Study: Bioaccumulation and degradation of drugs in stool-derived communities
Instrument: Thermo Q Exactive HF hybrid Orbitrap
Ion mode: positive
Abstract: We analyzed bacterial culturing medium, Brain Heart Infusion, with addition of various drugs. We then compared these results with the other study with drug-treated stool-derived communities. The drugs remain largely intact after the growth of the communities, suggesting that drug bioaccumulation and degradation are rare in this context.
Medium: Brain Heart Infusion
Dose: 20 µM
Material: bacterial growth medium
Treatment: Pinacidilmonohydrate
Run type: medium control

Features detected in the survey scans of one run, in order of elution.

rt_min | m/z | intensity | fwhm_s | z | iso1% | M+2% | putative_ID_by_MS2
0.34 | 214.0896 | 1.2e8 | 2 | 1 | 11 | 4 |
0.34 | 113.9639 | 2.7e7 | 2 | 1 | 2 | 2 |
0.34 | 110.0203 | 1.4e7 | 1 | - | - | - |
0.34 | 121.9663 | 1.2e7 | 1 | - | - | - |
0.34 | 105.9540 | 6.4e6 | 1 | - | - | - |
0.34 | 116.1072 | 6.0e6 | 1 | - | - | - |
0.34 | 139.9633 | 5.2e6 | 2 | - | - | - |
0.34 | 287.8889 | 2.8e7 | 2 | 1 | 7 | 8 |
0.34 | 328.9155 | 2.4e7 | 3 | 1 | 11 | 11 |
0.34 | 159.9692 | 2.1e7 | 2 | 1 | 3 | 5 |
0.34 | 305.8994 | 1.4e7 | 2 | 1 | 7 | 10 |
0.34 | 163.1329 | 8.7e6 | 13 | 1 | 9 | - |
0.34 | 145.9855 | 6.9e6 | 2 | - | - | - |
0.34 | 359.8187 | 5.6e6 | 2 | 1 | 14 | 7 |
0.35 | 182.9852 | 1.3e8 | 7 | 1 | 4 | 13 |
0.35 | 138.9954 | 1.1e7 | 7 | 1 | 4 | 27 |
0.35 | 180.9898 | 7.9e6 | 6 | - | - | - |
0.35 | 186.9810 | 6.9e6 | 6 | - | - | - |
0.35 | 139.9879 | 5.7e6 | 6 | - | - | - |
0.36 | 589.3970 | 1.1e7 | 2 | 1 | 38 | 10 | C33H57N4OS2+
0.37 | 110.0203 | 1.3e7 | 2 | - | - | - |
0.38 | 385.2455 | 4.4e7 | 2 | 1 | 20 | 8 | C19H37N4S2+
0.38 | 569.4059 | 6.7e6 | 2 | 1 | 41 | - |
0.40 | 459.2405 | 6.8e6 | 2 | 1 | 28 | 9 |
0.40 | 431.2092 | 7.1e6 | 2 | 1 | 26 | 8 |
0.40 | 211.0866 | 5.3e6 | 2 | 1 | 14 | - | C13H11N2O+
0.41 | 137.1074 | 2.0e7 | 2 | - | - | - | C8H13N2+
0.41 | 390.3215 | 1.2e7 | 2 | 1 | 21 | - |
0.41 | 362.2902 | 1.1e7 | 2 | - | - | - | C19H40NO5+
0.41 | 199.1126 | 7.7e6 | 2 | - | - | - |
0.41 | 327.2531 | 6.7e6 | 2 | - | - | - |
0.42 | 432.2381 | 1.5e7 | 2 | 1 | 27 | - |
0.42 | 149.1173 | 7.9e6 | 2 | - | - | - |
0.42 | 415.2117 | 6.7e6 | 2 | - | - | - |
0.42 | 109.0763 | 9.6e7 | 2 | 1 | 6 | - | C6H9N2+
0.42 | 141.9587 | 3.1e7 | 3 | - | - | - |
0.42 | 123.0918 | 2.1e7 | 2 | 1 | 7 | - | C7H11N2+
0.42 | 352.0955 | 1.4e7 | 2 | 1 | 16 | - |
0.42 | 461.2946 | 7.3e6 | 1 | 1 | 29 | - |
0.42 | 84.0812 | 6.4e6 | 1 | - | - | - |
0.42 | 135.1017 | 6.1e6 | 2 | - | - | - |
0.42 | 193.1700 | 5.3e6 | 1 | - | - | - |
0.42 | 60.0449 | 5.3e6 | 4 | - | - | - |
0.43 | 211.1441 | 1.2e8 | 1 | 1 | 11 | 1 |
0.43 | 197.1285 | 4.5e7 | 2 | 1 | 10 | - |
0.43 | 110.0203 | 3.0e7 | 2 | - | - | - |
0.43 | 121.0683 | 2.0e7 | 2 | 1 | 5 | 5 | C5H13OS+
0.43 | 328.9155 | 1.9e7 | 2 | 1 | 10 | 13 |
0.43 | 287.8888 | 1.2e7 | 2 | 1 | 7 | 7 |
0.43 | 102.1280 | 1.0e7 | 4 | 1 | 7 | - | C6H16N+
0.43 | 180.1019 | 6.2e6 | 2 | 1 | 7 | - |
0.43 | 111.0919 | 6.2e6 | 2 | - | - | - |
0.43 | 265.0972 | 6.1e6 | 2 | 1 | 22 | - |
0.43 | 167.1179 | 5.8e6 | 2 | - | - | - |
0.43 | 305.8995 | 5.5e6 | 2 | - | - | - |
0.43 | 154.9903 | 5.2e6 | 7 | - | - | - |
0.44 | 245.1285 | 7.7e7 | 2 | 1 | 14 | - |
0.44 | 105.0371 | 7.9e6 | 3 | 1 | 4 | - |
0.44 | 345.0534 | 7.2e6 | 2 | 1 | 17 | - |
0.44 | 229.1006 | 2.0e7 | 3 | 1 | 10 | - | C10H17N2O2S+
0.44 | 144.0478 | 7.3e6 | 5 | - | - | - |
0.44 | 152.0706 | 7.2e6 | 7 | - | - | - | C8H10NO2+
0.44 | 156.1020 | 7.0e6 | 7 | 1 | 9 | - | C8H14NO2+
0.44 | 61.5421 | 6.6e6 | 3 | - | - | - |
0.45 | 246.1712 | 6.0e8 | 2 | 1 | 14 | 1 |
0.45 | 120.0558 | 1.1e7 | 2 | - | - | - | C6H6N3+
0.45 | 247.1685 | 8.4e6 | 2 | 1 | 16 | - |
0.45 | 387.1226 | 8.2e6 | 2 | 1 | 18 | 7 |
0.45 | 61.5429 | 6.3e6 | 2 | - | - | - |
0.46 | 165.1023 | 1.1e7 | 3 | 1 | 9 | - | C9H13N2O+
0.46 | 153.1023 | 1.1e7 | 6 | 1 | 10 | - | C8H13N2O+
0.46 | 338.0798 | 5.5e6 | 7 | 1 | 14 | - |
0.46 | 122.0966 | 5.1e6 | 3 | 1 | 10 | - | C8H12N+
0.47 | 142.0863 | 9.2e6 | 7 | 1 | 9 | - |
0.47 | 96.0447 | 6.8e6 | 2 | - | - | - |
0.50 | 125.0711 | 5.1e6 | 8 | 1 | 7 | - | C6H9N2O+
0.51 | 241.1547 | 9.6e6 | 4 | 1 | 14 | - | C12H21N2O3+
0.51 | 93.0372 | 1.1e7 | 3 | 1 | 2 | 4 |
0.51 | 202.1438 | 7.5e6 | 2 | 1 | 10 | - | C10H20NO3+
0.51 | 98.5124 | 6.4e6 | 5 | - | - | - |
0.52 | 110.0203 | 1.0e7 | 6 | - | - | - |
0.53 | 139.0866 | 3.5e7 | 5 | 1 | 7 | - | C7H11N2O+
0.53 | 195.1129 | 1.2e7 | 4 | 1 | 11 | - | C10H15N2O2+
0.53 | 309.0870 | 5.5e6 | 2 | 1 | 19 | - |
0.53 | 79.0216 | 1.9e7 | 1 | - | - | - |
0.53 | 132.1020 | 1.5e7 | 13 | - | - | - | C6H14NO2+
0.53 | 227.1391 | 8.8e6 | 4 | 1 | 11 | - | C11H19N2O3+
0.53 | 181.0972 | 5.3e6 | 4 | 1 | 9 | - | C9H13N2O2+
0.54 | 86.0605 | 2.4e7 | 2 | 1 | 4 | - | C4H8NO+
0.54 | 430.2009 | 1.2e7 | 2 | 1 | 21 | 3 | C19H32N3O6S+
0.54 | 114.0552 | 7.6e6 | 4 | 1 | 6 | - | C5H8NO2+
0.55 | 118.0865 | 8.8e6 | 85 | - | - | - |
0.55 | 100.0760 | 1.0e8 | 4 | 1 | 6 | - |
0.55 | 261.1235 | 1.2e7 | 2 | 1 | 16 | - | cyclo(tyrosyl-prolyl), C14H16N2O3 [M+H]+
0.55 | 361.0482 | 5.4e6 | 2 | 1 | 14 | - |
0.56 | 81.0174 | 8.5e7 | 1 | - | - | - |
0.56 | 219.9726 | 5.0e7 | 3 | 1 | 4 | 4 |
0.56 | 178.9459 | 1.6e7 | 4 | - | - | - |
0.56 | 80.0210 | 1.1e7 | 1 | - | - | - |
0.56 | 126.4942 | 4.7e6 | 2 | - | - | - |
0.57 | 135.4994 | 5.7e6 | 3 | - | - | - |
0.58 | 258.9552 | 4.9e6 | 6 | - | - | - |
0.58 | 157.0351 | 6.1e8 | 2 | 1 | 5 | 10 | C4H13O2S2+
0.58 | 80.0210 | 4.7e7 | 2 | - | - | - |
0.58 | 120.0479 | 1.1e7 | 9 | - | - | - |
0.59 | 79.0216 | 5.3e9 | 4 | 1 | 0 | 6 |
0.59 | 178.0896 | 5.8e6 | 3 | - | - | - |
0.59 | 80.0250 | 1.4e8 | 5 | 1 | 2 | - |
0.59 | 256.9599 | 5.7e7 | 6 | 1 | 5 | - |
0.59 | 61.0112 | 2.4e7 | 3 | - | - | - |
0.59 | 144.9878 | 2.3e7 | 3 | - | - | - |
0.61 | 157.0352 | 7.3e8 | 3 | - | - | - | C4H13O2S2+
0.61 | 63.9982 | 2.7e7 | 6 | - | - | - |
0.61 | 61.0112 | 2.1e7 | 2 | - | - | - |
0.61 | 144.9878 | 1.8e7 | 2 | - | - | - |
0.61 | 158.0345 | 1.1e7 | 5 | - | - | - |
0.62 | 81.0258 | 1.4e7 | 4 | - | - | - |
0.62 | 82.0208 | 8.0e6 | 6 | - | - | - |
0.63 | 79.0216 | 5.2e9 | 3 | - | - | - |
0.64 | 123.0554 | 8.8e7 | 4 | 1 | 8 | - | Nicotinamide, C6H6N2O [M+H]+
0.65 | 81.0174 | 2.8e8 | 4 | - | - | - |
0.65 | 273.9500 | 4.7e6 | 3 | - | - | - |
0.66 | 79.0216 | 3.9e9 | 3 | - | - | - |
0.67 | 110.0603 | 3.4e7 | 9 | 1 | 7 | - | C6H8NO+
0.67 | 261.1234 | 2.4e7 | 4 | 1 | 18 | - |
0.68 | 218.1387 | 7.6e6 | 5 | - | - | - | C10H20NO4+
0.69 | 169.0972 | 7.4e6 | 5 | - | - | - | C8H13N2O2+
0.69 | 183.1129 | 6.2e6 | 7 | - | - | - | C9H15N2O2+
0.69 | 167.0816 | 5.4e6 | 4 | - | - | - | C8H11N2O2+
0.69 | 199.1078 | 1.0e7 | 4 | 1 | 10 | - |
0.71 | 126.0551 | 8.7e6 | 5 | 1 | 8 | - | C6H8NO2+
0.72 | 79.0217 | 1.1e9 | 2 | - | - | - |
0.72 | 102.1280 | 7.9e6 | 6 | - | - | - | C6H16N+
0.72 | 173.1285 | 4.9e6 | 7 | 1 | 12 | - | N-(4-acetamidobutyl)acetamide, C8H16N2O2 [M+H]+
0.72 | 86.0605 | 3.4e7 | 3 | 1 | 5 | - |
0.72 | 146.0813 | 2.7e7 | 2 | 1 | 6 | - |
0.72 | 155.0816 | 7.9e6 | 4 | 1 | 8 | - |
0.72 | 80.0212 | 7.2e6 | 2 | - | - | - |
0.74 | 193.1700 | 8.8e6 | 6 | 1 | 14 | - | C12H21N2+
0.74 | 74.0969 | 6.7e6 | 16 | - | - | - |
0.74 | 144.9822 | 6.6e6 | 34 | - | - | - |
0.76 | 98.0604 | 6.5e6 | 2 | 1 | 6 | - |
0.77 | 169.0761 | 4.7e6 | 4 | - | - | - |
0.78 | 182.9853 | 3.1e7 | 16 | - | - | - |
0.78 | 179.1543 | 1.4e7 | 6 | 1 | 12 | - |
0.78 | 80.0250 | 7.1e6 | 4 | - | - | - |
0.78 | 182.1289 | 6.3e6 | 8 | - | - | - |
0.78 | 110.0203 | 5.5e6 | 16 | - | - | - |
0.79 | 314.2075 | 1.2e7 | 6 | 1 | 15 | - |
0.79 | 140.0707 | 9.5e6 | 7 | 1 | 8 | - | C7H10NO2+
0.79 | 141.9587 | 8.1e6 | 16 | 1 | 4 | - |
0.79 | 80.0249 | 5.0e6 | 2 | - | - | - |
0.81 | 213.1387 | 8.0e6 | 6 | 1 | 16 | 13 | C14H17N2+
0.81 | 185.0970 | 5.4e6 | 3 | 1 | 10 | - |
0.82 | 79.0217 | 1.6e8 | 3 | - | - | - |
0.82 | 165.1388 | 2.5e7 | 6 | 1 | 10 | - | C10H17N2+
0.83 | 191.1544 | 1.0e7 | 5 | 1 | 13 | - | C12H19N2+
0.83 | 293.1134 | 7.4e6 | 4 | - | - | - |
0.85 | 199.1231 | 1.1e7 | 6 | 1 | 14 | - | C13H15N2+
0.85 | 151.1231 | 2.5e7 | 3 | - | - | - | C9H15N2+
0.85 | 250.1164 | 7.1e6 | 5 | 1 | 10 | - |
0.86 | 185.0922 | 8.2e6 | 5 | 1 | 10 | - |
0.87 | 79.0217 | 9.6e7 | 3 | - | - | - |
0.87 | 124.0871 | 6.9e6 | 4 | - | - | - | C6H10N3+
0.87 | 157.0973 | 6.8e6 | 5 | 1 | 7 | - | C7H13N2O2+
0.87 | 298.0970 | 8.7e7 | 6 | 1 | 11 | 4 | 5'-methylthioadenosine, C11H15N5O3S [M+H]+
0.87 | 88.1125 | 5.0e6 | 15 | - | - | - |
0.88 | 228.1344 | 5.5e7 | 6 | 1 | 10 | 1 | C10H18N3O3+
0.88 | 151.1231 | 3.6e7 | 4 | 1 | 9 | - | C9H15N2+
0.88 | 211.1079 | 1.1e7 | 6 | 1 | 11 | - | C10H15N2O3+
0.88 | 102.1281 | 1.0e7 | 14 | - | - | - | C6H16N+
0.89 | 124.0871 | 6.8e6 | 2 | - | - | - | C6H10N3+
0.89 | 213.1235 | 6.5e6 | 10 | 1 | 11 | - | C10H17N2O3+
0.90 | 260.1872 | 6.7e6 | 3 | 1 | 15 | - |
0.92 | 243.1342 | 9.8e6 | 5 | 1 | 12 | - | C11H19N2O4+
0.92 | 262.1188 | 6.1e6 | 7 | 1 | 17 | - | C13H16N3O3+
0.92 | 185.1074 | 9.7e6 | 6 | 1 | 12 | - | C12H13N2+
0.92 | 61.0402 | 5.4e6 | 5 | - | - | - |
0.94 | 186.0762 | 6.6e6 | 7 | 1 | 9 | - | C8H12NO4+
0.94 | 88.1125 | 4.9e6 | 6 | - | - | - |
0.96 | 183.0917 | 6.1e6 | 4 | - | - | - |
0.97 | 220.1181 | 6.3e7 | 4 | 1 | 9 | 1 | pantothenic acid, C9H17NO5 [M+H]+
0.97 | 242.1001 | 6.5e6 | 4 | 1 | 10 | - |
1.00 | 242.1500 | 7.1e7 | 9 | 1 | 9 | - |
1.00 | 79.0217 | 5.2e7 | 3 | - | - | - |
1.00 | 199.1078 | 3.7e7 | 7 | 1 | 10 | - | C9H15N2O3+
1.00 | 225.1235 | 1.4e7 | 9 | - | - | - | C11H17N2O3+
1.00 | 264.1320 | 1.2e7 | 9 | 1 | 13 | 1 |
1.01 | 411.2604 | 2.4e7 | 7 | 1 | 22 | 3 | C20H35N4O5+
1.01 | 132.1020 | 2.4e7 | 14 | - | - | - | C6H14NO2+
1.01 | 255.0064 | 5.3e6 | 6 | 1 | 8 | 10 |
1.02 | 185.0922 | 1.2e7 | 7 | 1 | 9 | - |
1.02 | 175.1078 | 1.2e7 | 5 | 1 | 8 | - |
1.02 | 276.1344 | 7.5e6 | 9 | - | - | - | C14H18N3O3+
1.02 | 86.0968 | 6.7e6 | 15 | 1 | 7 | - |
1.02 | 137.1074 | 1.2e7 | 8 | - | - | - | C8H13N2+
1.04 | 88.1125 | 5.0e6 | 5 | - | - | - |
1.05 | 124.0395 | 3.8e7 | 5 | 1 | 6 | - | C6H6NO2+
1.05 | 124.0871 | 7.9e6 | 2 | - | - | - | C6H10N3+
1.06 | 102.1281 | 1.1e7 | 8 | 1 | 6 | - | C6H16N+
